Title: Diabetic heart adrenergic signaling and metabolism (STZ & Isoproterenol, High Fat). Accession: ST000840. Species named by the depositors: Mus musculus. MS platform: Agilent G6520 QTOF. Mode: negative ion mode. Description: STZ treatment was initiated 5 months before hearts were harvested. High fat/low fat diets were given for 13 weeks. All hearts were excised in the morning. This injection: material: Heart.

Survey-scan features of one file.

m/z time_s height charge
435.262 1246 1.6e3 -
176.887 1247 2.4e3 -
195.895 1248 1.8e3 -
463.249 1250 2.4e3 -
262.988 1250 1.5e3 -
116.953 1251 2.0e3 -
447.253 1252 1.8e3 -
274.866 1253 2.6e3 -
473.256 1254 1.4e3 -
366.870 1259 2.9e3 1
292.876 1267 8.5e3 -
290.891 1272 1.4e3 -
434.275 1277 1.8e3 -
116.951 1290 1.9e3 -
435.260 1292 1.5e3 -
194.923 1301 2.7e3 -
352.840 1301 1.8e3 -
194.895 1303 3.5e3 -
434.275 1303 1.6e3 -
370.850 1307 1.9e3 -
268.888 1308 1.3e3 -
408.263 1312 1.4e3 -
337.882 1313 1.8e3 -
191.008 1314 2.1e3 -
449.269 1319 1.7e3 -
194.907 1328 3.3e3 -
311.890 1330 1.8e3 -
247.031 1334 1.4e3 -
194.906 1337 3.4e3 -
174.048 1343 1.4e3 -
338.879 1346 1.5e3 -
330.903 1346 1.4e3 -
314.889 1358 1.7e3 -
233.031 1360 1.4e3 -
338.882 1361 1.5e3 1
397.843 1362 1.3e3 -
194.910 1376 3.1e3 -
314.893 1382 1.6e3 -
489.255 1388 1.7e3 -
294.874 1392 1.6e3 -
290.890 1393 1.3e3 -
230.903 1394 1.7e3 -
233.032 1397 1.7e3 -
260.905 1401 1.8e3 -
338.877 1401 1.7e3 -
330.902 1404 1.5e3 -
314.889 1412 1.9e3 -
194.913 1417 3.1e3 -
233.032 1417 1.7e3 -
461.253 1421 1.6e3 -
312.890 1425 3.8e3 -
380.885 1434 1.4e3 -
194.915 1438 3.1e3 -
294.877 1438 1.3e3 -
330.903 1442 1.8e3 -
233.031 1444 1.5e3 -
289.893 1448 1.4e3 -
194.916 1450 3.1e3 -
314.888 1452 1.5e3 -
338.879 1461 2.2e3 -
233.032 1467 1.5e3 -
461.252 1468 1.5e3 -
173.947 1472 3.9e3 -
314.889 1473 1.8e3 -
260.905 1475 1.5e3 -
233.030 1478 1.5e3 -
194.919 1480 3.4e3 -
440.851 1480 1.9e3 -
980.980 1481 2.3e4 -
155.937 1484 2.7e3 -
174.048 1485 1.7e3 -
194.915 1490 2.9e3 -
396.845 1495 5.2e3 -
233.031 1496 1.6e3 -
174.945 1504 3.8e3 -
314.889 1504 1.8e3 -
397.845 1512 1.9e3 -
194.919 1514 3.4e3 -
965.961 1515 2.5e3 -
318.871 1517 1.5e3 -
176.917 1519 1.4e3 -
979.977 1523 9.9e4 -
154.937 1528 2.1e4 -
314.890 1529 2.0e3 -
461.248 1529 1.4e3 -
335.885 1530 2.7e3 -
395.848 1532 1.4e3 -
136.927 1533 7.3e3 -
259.907 1535 2.4e3 -
233.030 1540 1.6e3 -
172.947 1541 3.1e4 -
337.881 1541 2.9e3 -
398.843 1541 1.5e3 -
318.869 1541 1.4e3 -
176.917 1542 1.6e3 -
257.910 1543 3.2e3 -
156.937 1548 2.5e3 -
233.032 1549 1.4e3 -
474.820 1550 2.0e3 -
336.881 1553 1.0e4 -
230.903 1554 1.9e3 -
233.032 1559 1.6e3 -
330.901 1561 1.8e3 1
258.907 1563 1.1e4 -
176.917 1564 1.5e3 -
262.991 1566 3.7e3 -
260.904 1566 1.7e3 -
380.884 1569 1.4e3 -
366.869 1576 1.9e3 -
275.091 1578 1.4e3 -
311.891 1581 1.5e3 -
474.250 1582 1.5e3 -
196.892 1583 2.5e3 -
501.250 1584 2.1e3 -
486.231 1584 1.7e3 -
432.244 1585 3.4e3 -
515.258 1585 2.1e3 -
488.254 1585 2.0e3 -
418.220 1585 1.5e3 -
527.251 1585 1.5e3 -
462.251 1586 1.9e3 -
517.262 1586 1.9e3 -
233.032 1586 1.6e3 -
621.317 1586 1.6e3 -
635.331 1587 3.2e3 1
503.256 1587 3.0e3 -
473.261 1587 2.7e3 -
619.317 1587 2.3e3 -
446.249 1587 1.8e3 -
565.300 1587 1.6e3 -
574.287 1587 1.6e3 -
590.312 1587 1.6e3 -
633.336 1587 1.6e3 -
621.305 1587 1.5e3 -
500.239 1587 1.4e3 -
531.266 1587 1.3e3 -
663.330 1588 2.5e3 -
592.302 1588 1.8e3 -
651.333 1588 1.7e3 -
530.275 1588 1.7e3 -
679.336 1588 1.5e3 -
605.305 1588 1.5e3 -
545.262 1588 1.4e3 -
638.319 1588 1.4e3 -
678.333 1588 1.3e3 -
661.342 1589 3.5e3 -
416.249 1589 3.0e3 -
513.269 1589 2.0e3 -
608.345 1589 2.0e3 -
659.324 1589 1.8e3 -
609.323 1589 1.8e3 -
664.323 1589 1.7e3 -
404.213 1589 1.7e3 -
631.311 1589 1.5e3 -
672.318 1589 1.5e3 -
564.303 1589 1.5e3 -
589.329 1589 1.4e3 -
731.337 1589 1.4e3 -
609.329 1590 2.0e3 -
662.333 1590 2.0e3 -
739.345 1590 1.9e3 -
679.326 1590 1.9e3 1
618.314 1590 1.8e3 -
677.327 1590 1.8e3 -
460.263 1590 1.6e3 -
653.329 1590 1.5e3 -
268.886 1590 1.5e3 -
516.265 1590 1.5e3 -
600.290 1590 1.4e3 -
667.323 1590 1.4e3 -
743.344 1590 1.3e3 -
637.331 1591 2.3e3 -
657.313 1591 2.3e3 -
674.338 1591 2.2e3 -
689.337 1591 2.0e3 -
665.314 1591 2.0e3 -
683.324 1591 1.9e3 -
769.349 1591 1.9e3 -
529.266 1591 1.8e3 -
684.316 1591 1.6e3 -
741.351 1591 1.5e3 -
639.309 1591 1.4e3 -
721.335 1591 1.4e3 1
785.368 1591 1.4e3 -
768.351 1591 1.4e3 -
730.339 1591 1.4e3 -
771.359 1591 1.4e3 1
847.393 1591 1.4e3 -
669.329 1591 1.3e3 -
667.306 1591 1.3e3 -
706.340 1591 1.3e3 -
607.354 1592 4.4e3 -
701.347 1592 3.1e3 1
697.323 1592 2.6e3 -
755.368 1592 2.5e3 -
671.315 1592 2.4e3 -
682.324 1592 2.3e3 -
698.329 1592 1.9e3 -
685.327 1592 1.9e3 -
757.363 1592 1.9e3 1
691.334 1592 1.9e3 -
644.325 1592 1.9e3 -
725.343 1592 1.7e3 -
756.360 1592 1.6e3 -
658.313 1592 1.6e3 -
687.337 1592 1.6e3 -
444.223 1592 1.5e3 -
693.330 1592 1.5e3 -
716.356 1592 1.5e3 -
445.246 1592 1.4e3 -
695.324 1592 1.4e3 -
643.335 1593 4.0e3 1
617.322 1593 3.6e3 -
700.347 1593 2.6e3 -
737.337 1593 2.2e3 1
783.379 1593 1.8e3 -
656.312 1593 1.8e3 -
736.333 1593 1.7e3 -
717.347 1593 1.6e3 -
765.351 1593 1.6e3 -
714.335 1593 1.5e3 -
719.338 1593 1.5e3 -
779.361 1593 1.4e3 -
740.350 1593 1.4e3 -
676.336 1593 1.4e3 -
797.371 1593 1.3e3 1
692.326 1593 1.3e3 -
673.337 1594 4.6e3 -
753.347 1594 3.2e3 1
711.326 1594 2.2e3 1
715.341 1594 2.0e3 -
717.354 1594 1.8e3 -
703.335 1594 1.6e3 -
718.346 1594 1.4e3 -
831.373 1594 1.3e3 -
581.342 1595 4.3e3 -
727.334 1595 3.1e3 1
475.278 1595 2.3e3 -
791.361 1595 2.2e3 -
709.328 1595 2.1e3 -
710.321 1595 1.7e3 -
477.258 1595 1.6e3 -
811.381 1595 1.6e3 1
474.259 1595 1.5e3 -
766.342 1595 1.4e3 -
699.350 1596 5.1e3 -
434.275 1596 4.0e3 -
591.310 1596 3.0e3 -
463.256 1596 2.7e3 -
751.328 1596 1.5e3 -
501.242 1597 2.5e3 -
709.323 1597 2.2e3 -
767.342 1597 1.9e3 -
809.391 1597 1.6e3 -
275.205 1598 3.4e3 -
791.350 1598 2.4e3 -
735.341 1598 2.3e3 -
582.339 1598 1.9e3 -
462.257 1598 1.9e3 -
793.356 1598 1.8e3 1
763.323 1598 1.6e3 1
491.252 1598 1.6e3 -
450.287 1598 1.5e3 -
504.278 1598 1.5e3 -
487.261 1599 6.1e3 -
447.254 1599 3.7e3 1
423.254 1599 2.3e3 -
847.380 1599 1.9e3 -
339.017 1599 1.4e3 -
785.357 1599 1.3e3 -
449.269 1600 3.9e3 -
765.333 1600 1.8e3 -
491.258 1600 1.6e3 -
505.255 1601 1.5e3 -
445.260 1601 1.5e3 -
208.058 1601 1.4e3 -
433.275 1602 1.2e4 -
407.260 1602 7.2e3 1
489.259 1603 4.1e3 -
390.234 1603 3.1e3 -
247.030 1603 2.7e3 -
435.261 1603 2.7e3 -
499.261 1603 1.5e3 -
461.256 1604 5.3e3 -
402.992 1604 2.9e3 1
242.163 1604 1.7e3 -
174.048 1604 1.7e3 -
369.099 1604 1.6e3 -
278.139 1604 1.4e3 -
325.016 1605 2.0e4 1
455.112 1605 5.4e3 1
273.087 1605 2.0e3 -
476.305 1605 2.0e3 -
289.042 1606 1.5e4 1
233.034 1606 1.5e3 -
349.008 1606 1.4e3 -
465.255 1606 1.4e3 -
157.113 1607 4.0e3 -
401.129 1607 3.0e3 -
563.093 1607 2.3e3 -
488.264 1607 2.1e3 -
404.992 1607 1.6e3 -
402.129 1607 1.5e3 -
211.067 1608 7.9e4 1
93.028 1608 5.0e4 1
271.086 1608 3.4e4 1
59.009 1608 2.9e4 -
327.014 1608 9.1e3 1
679.190 1608 4.5e3 1
230.973 1608 2.4e3 -
521.100 1608 2.1e3 -
451.283 1608 2.0e3 -
309.085 1608 1.9e3 -
509.110 1608 1.7e3 -
428.988 1608 1.6e3 -
399.033 1609 3.1e3 1
393.012 1609 1.3e3 -
249.017 1611 1.7e3 -
248.959 1612 5.3e3 -
345.068 1612 2.7e3 -
636.183 1612 1.6e3 -
465.253 1612 1.4e3 -
280.968 1615 3.0e3 -
401.030 1615 1.8e3 -
259.907 1615 1.7e3 -
477.256 1615 1.4e3 -
171.128 1616 4.1e3 -
479.277 1618 2.6e3 1
330.963 1619 4.0e3 -
285.083 1620 2.0e4 1
394.957 1620 1.9e3 -
445.265 1620 1.5e3 -
406.222 1620 1.4e3 -
209.922 1621 1.5e3 -
380.958 1623 7.5e3 -
444.952 1623 3.5e3 -
519.087 1625 1.3e4 1
430.953 1627 7.7e3 1
194.898 1628 5.3e3 -
494.947 1628 3.8e3 -
199.158 1628 2.3e3 -
480.948 1632 3.8e3 -
544.941 1632 2.0e3 -
383.049 1632 1.5e3 -
465.111 1634 1.0e4 1
213.172 1634 1.5e3 -
359.099 1635 4.0e3 -
331.252 1635 1.7e3 -
579.054 1638 1.6e3 -
265.133 1639 1.1e4 1
451.285 1639 1.4e3 -
227.188 1640 5.3e3 1
543.075 1640 3.2e3 1
569.070 1641 1.5e3 1
297.138 1642 1.4e3 -
405.136 1643 9.9e4 1
441.111 1643 9.1e4 1
427.118 1643 3.3e3 -
501.241 1643 1.5e3 -
463.096 1644 1.5e3 -
279.146 1644 1.3e3 -
309.156 1645 1.5e3 -
241.203 1648 4.3e3 -
311.151 1649 3.8e3 1
249.024 1650 1.5e3 -
519.091 1652 1.7e3 -
465.105 1653 2.6e3 -
421.206 1654 1.3e4 1
194.896 1654 6.6e3 -
293.164 1654 5.1e3 1
451.283 1656 1.8e3 -
262.991 1657 2.5e3 -
325.167 1659 5.0e3 1
937.967 1659 1.5e3 -
255.218 1660 2.3e4 1
713.156 1660 2.4e3 1
337.189 1663 1.4e3 -
307.179 1665 1.6e3 -
515.127 1667 4.5e3 1
339.182 1667 2.4e3 -
479.153 1668 4.5e3 1
269.233 1673 2.3e3 -
176.886 1674 1.5e3 -
321.192 1676 1.6e3 -
407.255 1678 2.3e3 -
247.029 1688 2.7e3 -
177.030 1689 1.4e3 -
283.249 1692 1.4e4 1
195.895 1692 1.4e3 -
232.980 1695 1.8e3 -
332.253 1701 3.8e3 -
134.884 1701 1.9e3 -
392.271 1702 2.5e3 -
176.884 1704 1.8e3 -
331.250 1706 1.4e4 -
635.180 1707 1.8e4 1
599.205 1707 1.4e4 1
391.269 1707 9.0e3 -
367.225 1712 2.9e3 1
285.081 1715 1.8e3 -
